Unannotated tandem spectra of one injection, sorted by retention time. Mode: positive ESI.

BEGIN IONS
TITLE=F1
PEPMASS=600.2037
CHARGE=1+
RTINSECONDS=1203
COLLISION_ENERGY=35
582.1167 999
564.1380 180
558.3887 155
556.3436 125
549.4251 191
543.5486 101
495.2839 154
494.1415 78
493.2119 126
490.1050 83
480.3375 82
462.0387 150
438.3369 241
381.9699 107
378.2797 160
349.0151 114
292.1935 248
267.1548 100
END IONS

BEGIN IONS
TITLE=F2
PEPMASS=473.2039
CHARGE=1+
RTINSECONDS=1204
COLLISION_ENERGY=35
464.1181 120
455.9294 78
455.1947 999
454.4953 163
453.1765 82
445.2031 73
431.2304 66
429.0460 146
400.7151 111
391.1866 112
385.1030 197
367.0974 477
342.1252 162
311.0971 69
249.0703 109
230.9867 90
225.2466 143
207.1716 531
END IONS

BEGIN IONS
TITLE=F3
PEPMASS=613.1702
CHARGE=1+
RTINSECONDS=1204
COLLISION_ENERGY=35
595.1166 51
467.0037 341
466.0690 123
464.9648 69
451.1335 42
450.2592 42
449.1168 44
448.2421 118
305.1083 990
304.1003 917
303.0956 999
END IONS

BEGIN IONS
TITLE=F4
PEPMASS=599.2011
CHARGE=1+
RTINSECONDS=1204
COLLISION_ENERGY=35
582.3581 764
581.1404 999
558.3914 188
555.0311 739
545.5405 235
493.3688 184
481.4068 180
480.7534 330
477.3198 834
466.3461 155
461.0801 192
453.2256 228
446.1559 283
434.1718 198
430.9225 149
422.2487 160
419.2647 151
366.2538 155
END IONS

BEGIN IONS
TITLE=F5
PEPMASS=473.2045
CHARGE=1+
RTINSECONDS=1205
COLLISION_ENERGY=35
455.7589 229
455.1557 940
454.2709 527
449.9077 271
443.1443 999
437.0212 424
418.9565 246
415.3484 246
413.4355 323
402.9701 572
399.1557 370
368.2847 391
367.1643 871
353.6605 228
270.2157 248
248.8463 274
224.7988 386
189.0189 304
END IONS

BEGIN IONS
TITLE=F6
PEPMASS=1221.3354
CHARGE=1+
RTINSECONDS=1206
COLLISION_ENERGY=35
1089.8757 999
990.0823 721
977.7285 128
877.8510 439
865.8530 48
858.1158 90
779.2824 54
653.9948 53
END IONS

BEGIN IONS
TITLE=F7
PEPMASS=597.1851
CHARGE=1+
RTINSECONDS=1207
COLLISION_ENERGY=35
579.2116 63
578.4714 110
434.9963 999
417.0870 177
273.1592 659
END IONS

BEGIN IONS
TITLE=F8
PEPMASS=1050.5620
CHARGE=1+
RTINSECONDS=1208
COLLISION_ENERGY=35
1032.4667 999
594.3008 51
576.4116 57
432.3176 45
414.4178 93
END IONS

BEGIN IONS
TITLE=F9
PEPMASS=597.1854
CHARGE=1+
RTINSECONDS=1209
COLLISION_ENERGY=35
579.0802 52
434.9932 999
417.1307 159
315.0082 50
273.1768 614
END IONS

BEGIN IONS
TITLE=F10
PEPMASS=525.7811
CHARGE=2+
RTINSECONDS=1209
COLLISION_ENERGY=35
849.1419 201
623.1893 125
511.4044 305
507.6262 247
498.4006 284
479.7689 301
437.2148 258
413.1772 246
404.8793 130
404.0950 309
372.3395 185
363.0914 999
344.3124 203
335.3793 329
233.2220 174
231.3031 185
196.1115 247
167.1149 513
END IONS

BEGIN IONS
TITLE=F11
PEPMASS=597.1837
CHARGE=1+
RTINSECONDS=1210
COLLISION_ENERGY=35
579.0071 62
435.0820 999
417.1019 149
315.0745 45
273.1185 660
END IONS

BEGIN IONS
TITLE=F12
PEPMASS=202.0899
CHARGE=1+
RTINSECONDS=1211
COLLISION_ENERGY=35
184.9337 999
159.0896 97
156.0559 165
132.0299 587
113.0329 577
85.0295 71
END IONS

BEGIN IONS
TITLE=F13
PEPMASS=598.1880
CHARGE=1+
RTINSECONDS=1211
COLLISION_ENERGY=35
580.2723 73
579.4310 51
436.0528 999
434.9817 379
418.1086 198
417.0540 67
274.1101 519
273.0957 508
END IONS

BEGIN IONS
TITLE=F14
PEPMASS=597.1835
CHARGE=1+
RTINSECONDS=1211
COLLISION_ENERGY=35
578.9902 55
435.0407 999
417.0952 182
315.0889 46
273.0619 621
END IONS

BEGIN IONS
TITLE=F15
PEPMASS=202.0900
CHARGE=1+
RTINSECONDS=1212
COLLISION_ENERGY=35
184.9014 999
159.1665 96
156.0430 165
132.0731 565
113.0586 554
85.1202 54
END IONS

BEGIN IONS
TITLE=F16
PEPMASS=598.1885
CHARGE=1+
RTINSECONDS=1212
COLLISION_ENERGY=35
580.1943 111
562.0329 41
436.0196 999
435.0311 294
418.1411 111
417.1448 100
340.1414 42
274.2221 440
273.1515 344
END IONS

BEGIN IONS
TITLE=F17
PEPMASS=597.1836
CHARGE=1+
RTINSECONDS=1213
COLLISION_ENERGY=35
579.0972 49
434.9841 999
417.1790 186
315.1298 49
273.1299 651
END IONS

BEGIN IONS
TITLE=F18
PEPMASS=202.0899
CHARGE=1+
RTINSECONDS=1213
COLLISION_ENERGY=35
185.0462 999
159.1000 101
132.0429 600
113.1241 512
85.0732 46
79.0671 40
END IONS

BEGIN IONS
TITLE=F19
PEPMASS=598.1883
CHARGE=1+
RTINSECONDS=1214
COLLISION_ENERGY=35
580.4451 133
579.5738 68
554.4445 75
508.0159 52
436.0838 999
435.0132 162
421.3464 59
418.3528 127
417.2458 120
391.9924 160
381.7449 49
350.3422 61
274.1581 473
273.1154 466
END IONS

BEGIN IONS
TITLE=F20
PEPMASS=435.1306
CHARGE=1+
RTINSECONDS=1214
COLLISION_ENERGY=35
417.0609 999
399.0041 201
381.0378 171
369.0486 87
339.1488 101
315.1552 194
273.0806 282
END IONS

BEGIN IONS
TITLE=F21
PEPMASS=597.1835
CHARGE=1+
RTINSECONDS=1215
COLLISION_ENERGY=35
578.5013 44
434.9724 999
417.2130 148
398.9870 46
273.0810 534
END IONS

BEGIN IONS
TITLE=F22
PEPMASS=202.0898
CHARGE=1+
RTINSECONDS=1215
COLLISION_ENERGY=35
184.9579 999
159.1044 102
156.0903 168
132.0208 562
113.0298 573
98.1077 220
END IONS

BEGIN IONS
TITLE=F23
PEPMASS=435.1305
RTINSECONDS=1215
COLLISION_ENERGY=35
417.0460 999
399.1532 182
381.1167 190
369.1108 93
339.1223 99
315.0426 170
273.0523 197
END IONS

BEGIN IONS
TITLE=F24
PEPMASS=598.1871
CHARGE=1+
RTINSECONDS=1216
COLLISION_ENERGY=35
580.2866 221
579.5709 75
536.9313 90
524.6377 63
517.0860 48
512.1586 64
476.0242 47
436.1393 999
435.1806 400
418.0325 149
417.1565 87
392.0750 69
391.3536 49
375.2303 49
349.8901 56
298.2817 44
274.0826 425
273.1237 525
END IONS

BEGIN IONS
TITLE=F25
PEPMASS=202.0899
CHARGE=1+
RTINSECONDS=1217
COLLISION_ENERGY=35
184.9046 999
158.9897 92
156.1327 170
132.0263 650
113.1450 539
98.0852 287
85.1188 69
79.0874 42
END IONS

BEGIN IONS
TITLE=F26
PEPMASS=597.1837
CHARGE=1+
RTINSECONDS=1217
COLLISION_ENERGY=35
579.2092 110
578.3606 73
435.1137 999
434.5121 102
417.1469 273
391.0479 69
339.2411 58
315.0869 84
273.1046 723
END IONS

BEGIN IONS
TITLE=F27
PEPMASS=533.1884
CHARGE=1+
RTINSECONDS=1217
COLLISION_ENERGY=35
515.1083 731
510.9085 144
502.9251 166
497.3450 148
489.2447 548
479.4538 100
473.1166 138
466.4503 407
454.8616 197
452.1105 520
451.4023 999
445.3805 101
404.0066 147
386.2540 109
371.2559 311
361.6644 185
357.8442 90
353.2581 143
END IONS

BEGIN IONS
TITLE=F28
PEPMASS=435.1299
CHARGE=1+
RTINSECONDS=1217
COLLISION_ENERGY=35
417.0137 999
399.2152 182
381.1462 164
368.9832 136
339.0933 120
315.0582 182
297.1124 61
273.1277 232
END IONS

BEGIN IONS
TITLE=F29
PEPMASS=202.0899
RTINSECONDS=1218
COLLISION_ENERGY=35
185.0357 999
159.0606 107
156.1100 177
132.0930 596
113.0023 572
98.0523 259
81.0355 43
END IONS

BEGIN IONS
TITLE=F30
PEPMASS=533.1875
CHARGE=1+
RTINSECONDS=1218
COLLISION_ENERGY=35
524.1140 111
516.3332 146
515.3189 355
514.4055 241
489.1259 246
474.5780 128
468.7877 85
466.4541 307
454.9238 164
452.1797 432
451.3478 999
443.2983 123
434.3922 120
371.0308 517
370.2485 266
361.7101 124
353.0989 137
308.0195 87
END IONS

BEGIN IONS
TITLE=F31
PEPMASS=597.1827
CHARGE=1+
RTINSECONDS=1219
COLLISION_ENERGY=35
579.1106 110
578.3351 93
434.9543 999
417.1561 284
399.0394 57
339.2443 51
315.1957 57
273.0982 464
END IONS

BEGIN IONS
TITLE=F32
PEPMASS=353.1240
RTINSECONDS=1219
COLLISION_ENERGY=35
343.9344 141
339.2087 145
335.2204 999
334.3922 413
325.2922 197
324.6712 115
321.0393 197
309.3854 111
307.7762 690
293.0414 90
283.3150 138
248.1420 118
233.0190 134
232.2491 114
205.1031 454
201.2222 208
191.0792 102
121.0837 117
END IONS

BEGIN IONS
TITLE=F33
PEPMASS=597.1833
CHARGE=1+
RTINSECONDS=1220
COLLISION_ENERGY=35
579.1987 96
578.3451 132
434.9376 999
417.0801 422
399.0536 85
381.1320 76
339.1631 77
315.0282 79
297.1783 55
273.0919 407
END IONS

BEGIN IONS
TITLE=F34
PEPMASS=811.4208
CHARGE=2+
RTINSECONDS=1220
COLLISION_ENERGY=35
1222.5297 99
1166.5820 66
1165.5393 191
1164.4822 103
1066.4695 78
1065.4756 44
793.9614 90
793.2836 64
788.4405 260
737.4543 298
736.7897 999
727.7391 40
723.6276 65
722.8004 166
680.9011 112
680.2141 504
666.1893 137
END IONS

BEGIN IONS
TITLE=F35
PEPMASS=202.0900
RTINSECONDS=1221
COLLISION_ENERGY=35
185.0313 999
159.1109 119
156.1715 184
132.0073 601
113.0509 639
98.1001 262
85.0336 79
79.0429 45
END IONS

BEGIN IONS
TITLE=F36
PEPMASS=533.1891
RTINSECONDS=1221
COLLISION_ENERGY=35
520.9586 82
516.2894 86
515.3173 770
514.4086 237
489.2643 238
478.8077 62
473.7303 57
454.7484 216
452.2527 448
451.4766 999
442.8723 151
386.3794 75
371.4340 61
370.7861 284
370.0500 330
325.3934 123
310.0647 81
267.1923 84
END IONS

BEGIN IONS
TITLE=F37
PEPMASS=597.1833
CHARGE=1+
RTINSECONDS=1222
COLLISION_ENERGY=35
579.1777 61
578.3489 63
434.9274 999
417.0741 524
399.0657 124
381.1125 101
369.1121 46
339.1048 94
315.1084 97
297.1257 47
273.0923 240
END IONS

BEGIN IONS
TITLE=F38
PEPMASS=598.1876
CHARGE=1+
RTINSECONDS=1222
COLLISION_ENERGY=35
588.8145 120
580.1832 999
562.3138 143
554.1661 96
544.1526 131
524.7072 233
517.0419 480
507.8290 114
472.6977 109
443.8124 381
435.9236 744
434.9307 295
418.0635 626
417.0010 193
381.9723 109
375.2364 181
316.0020 102
273.1449 145
END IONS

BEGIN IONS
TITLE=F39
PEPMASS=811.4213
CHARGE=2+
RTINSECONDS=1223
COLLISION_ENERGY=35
1222.4784 64
1166.5251 41
1165.5354 153
1164.5613 76
1066.5576 75
793.6350 85
788.9614 87
788.3375 143
737.8452 56
736.9261 999
728.0323 70
723.0684 156
680.5768 401
679.9565 134
666.5021 86
END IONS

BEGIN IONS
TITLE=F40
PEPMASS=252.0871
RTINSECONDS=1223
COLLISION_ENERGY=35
234.0349 992
134.0774 999
116.0423 45
END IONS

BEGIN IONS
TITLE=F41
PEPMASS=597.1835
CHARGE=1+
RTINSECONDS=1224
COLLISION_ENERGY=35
579.2003 50
578.3410 61
435.0491 999
417.1072 619
399.0248 136
381.0787 94
369.0958 44
339.1442 93
315.0947 115
297.1653 45
273.1859 132
END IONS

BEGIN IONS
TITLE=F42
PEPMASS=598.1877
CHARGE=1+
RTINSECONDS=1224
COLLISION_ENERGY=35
580.4769 999
579.8497 217
562.5701 184
561.7354 103
524.6761 184
523.1465 84
517.2155 127
508.0904 79
472.9763 96
451.2856 66
436.0743 468
435.1089 122
418.2292 388
400.2919 131
399.1213 64
375.2734 184
339.2981 69
316.1463 65
END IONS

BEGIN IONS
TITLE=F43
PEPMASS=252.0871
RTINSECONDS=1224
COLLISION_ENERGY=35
234.0926 896
134.0830 999
116.1148 53
END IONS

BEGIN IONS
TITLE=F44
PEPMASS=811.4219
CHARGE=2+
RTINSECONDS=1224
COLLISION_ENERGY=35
1222.5388 105
1166.5211 62
1165.5717 201
1164.5581 84
1066.4563 80
802.3399 47
793.6235 91
788.5568 276
737.4649 348
736.7480 999
728.4193 58
723.5402 62
722.7607 119
680.9926 150
680.2363 563
666.3482 242
END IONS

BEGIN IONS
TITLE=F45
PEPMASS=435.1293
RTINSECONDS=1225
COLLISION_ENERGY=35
417.0919 999
399.2101 265
381.0603 121
369.1043 485
339.1437 306
315.0914 217
297.1448 279
285.1840 77
273.1589 136
END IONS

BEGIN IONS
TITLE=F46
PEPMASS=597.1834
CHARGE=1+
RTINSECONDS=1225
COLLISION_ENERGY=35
578.9967 68
578.2590 55
434.9332 999
417.0265 541
399.1628 119
381.1047 87
369.0953 55
339.1755 115
315.1010 99
297.1621 42
273.0082 118
END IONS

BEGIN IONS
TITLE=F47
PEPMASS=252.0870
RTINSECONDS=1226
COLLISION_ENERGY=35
234.0523 931
134.0316 999
116.1121 45
END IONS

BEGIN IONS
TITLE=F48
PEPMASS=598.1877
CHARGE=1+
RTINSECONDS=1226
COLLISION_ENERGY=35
588.5748 68
580.4099 999
579.5247 126
562.4782 104
537.2254 78
524.5843 283
516.9148 336
469.3146 89
459.9900 93
436.0277 569
435.0193 199
418.2765 350
417.0435 97
411.2336 70
400.1187 224
382.1353 152
299.1567 72
272.2424 56
END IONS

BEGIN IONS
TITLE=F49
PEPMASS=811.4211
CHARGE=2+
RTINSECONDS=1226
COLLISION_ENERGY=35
1222.4843 97
1166.5809 57
1165.5242 202
1164.5292 86
1066.4570 84
802.0261 55
793.5883 102
788.9824 90
788.3144 165
738.0073 46
737.3906 277
736.7891 999
723.5463 50
722.8451 150
680.9359 119
680.2639 523
666.9710 53
666.1982 115
END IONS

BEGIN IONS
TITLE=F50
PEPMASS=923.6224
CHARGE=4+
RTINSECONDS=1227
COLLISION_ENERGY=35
1206.2545 220
1173.9406 179
1173.1488 999
1167.2216 261
1134.9513 143
1067.5615 139
905.1947 839
904.5868 619
900.5046 947
898.0952 412
896.3719 457
895.4592 271
893.7452 265
891.4680 288
880.2820 287
876.4363 139
875.5619 138
871.3574 179
END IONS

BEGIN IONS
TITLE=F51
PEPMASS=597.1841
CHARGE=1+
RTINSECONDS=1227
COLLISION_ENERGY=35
579.3279 117
578.4629 237
560.9793 49
435.1236 999
434.3720 200
419.2287 50
417.1351 582
399.0771 190
381.0900 104
369.0809 60
339.1875 135
315.0898 199
296.8588 43
273.1904 141
END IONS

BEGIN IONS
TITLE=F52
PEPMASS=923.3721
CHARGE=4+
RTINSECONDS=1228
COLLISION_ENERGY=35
1206.2683 142
1173.4885 999
1172.7734 350
1167.9020 223
1167.1504 399
1067.3491 191
904.9879 940
900.6398 679
899.9163 125
897.9443 313
896.1041 504
893.6138 462
891.9131 155
889.1229 190
887.5229 133
880.2629 163
875.6805 153
871.5777 124
END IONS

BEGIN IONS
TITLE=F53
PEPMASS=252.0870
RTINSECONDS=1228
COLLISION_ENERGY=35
234.0944 919
207.1657 55
134.0412 999
88.0770 43
END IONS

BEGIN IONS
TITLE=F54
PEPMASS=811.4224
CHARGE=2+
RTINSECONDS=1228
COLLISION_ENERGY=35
1222.6223 64
1166.5496 46
1165.5710 124
1164.6265 78
1066.4868 59
794.0743 84
788.5110 178
736.9280 999
722.9001 85
680.4339 448
666.5265 95
END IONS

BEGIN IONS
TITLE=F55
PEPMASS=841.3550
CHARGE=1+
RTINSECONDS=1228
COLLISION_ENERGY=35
809.1323 999
805.2049 43
791.2098 140
684.1084 420
679.2357 357
669.9275 88
652.3012 302
647.1845 541
629.0724 75
626.2336 227
603.1981 71
522.1955 57
490.2468 52
464.1383 57
END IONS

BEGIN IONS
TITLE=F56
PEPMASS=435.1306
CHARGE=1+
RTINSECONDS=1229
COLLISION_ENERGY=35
417.1021 999
399.1668 251
381.0420 165
369.0953 490
339.0930 282
315.1778 230
297.1060 271
285.1375 68
273.1513 177
249.0429 45
195.1623 46
END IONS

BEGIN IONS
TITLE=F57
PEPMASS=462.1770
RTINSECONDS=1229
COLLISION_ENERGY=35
315.1615 57
300.1050 999
147.0895 54
END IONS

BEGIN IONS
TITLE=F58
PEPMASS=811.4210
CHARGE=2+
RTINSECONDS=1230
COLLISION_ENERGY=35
1222.5564 75
1166.5898 50
1165.5461 199
1164.4575 82
1066.4575 60
1065.4358 44
802.0245 61
794.0243 80
793.2303 41
788.5596 236
737.4832 334
736.7886 999
728.5010 74
727.7939 43
722.9660 169
681.0167 167
680.2468 498
666.2635 130
END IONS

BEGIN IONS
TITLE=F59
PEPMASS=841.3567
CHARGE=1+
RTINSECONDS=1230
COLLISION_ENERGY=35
822.9853 47
809.2140 999
791.2313 138
684.2245 393
679.1514 336
670.0740 80
652.1760 294
647.1599 513
643.1970 61
629.3257 62
626.2790 184
603.3210 52
522.1689 52
490.2411 61
464.3477 44
END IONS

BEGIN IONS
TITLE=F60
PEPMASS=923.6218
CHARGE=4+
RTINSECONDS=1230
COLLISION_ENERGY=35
1206.1086 166
1173.1567 999
1166.9612 216
1161.1949 161
1086.4578 106
904.8403 912
900.4808 626
897.6903 161
895.8806 502
893.5165 268
891.7558 220
887.0016 138
879.9860 177
875.6550 169
872.9434 201
871.1209 127
868.8095 107
864.0793 99
END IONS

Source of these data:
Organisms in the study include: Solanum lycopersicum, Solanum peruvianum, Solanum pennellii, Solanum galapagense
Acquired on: LTQ-FT (Thermo Fisher Scientific)
This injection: organism: Solanum pimpinellifolium; tissue: fruit; cultivar: LA1589
Study: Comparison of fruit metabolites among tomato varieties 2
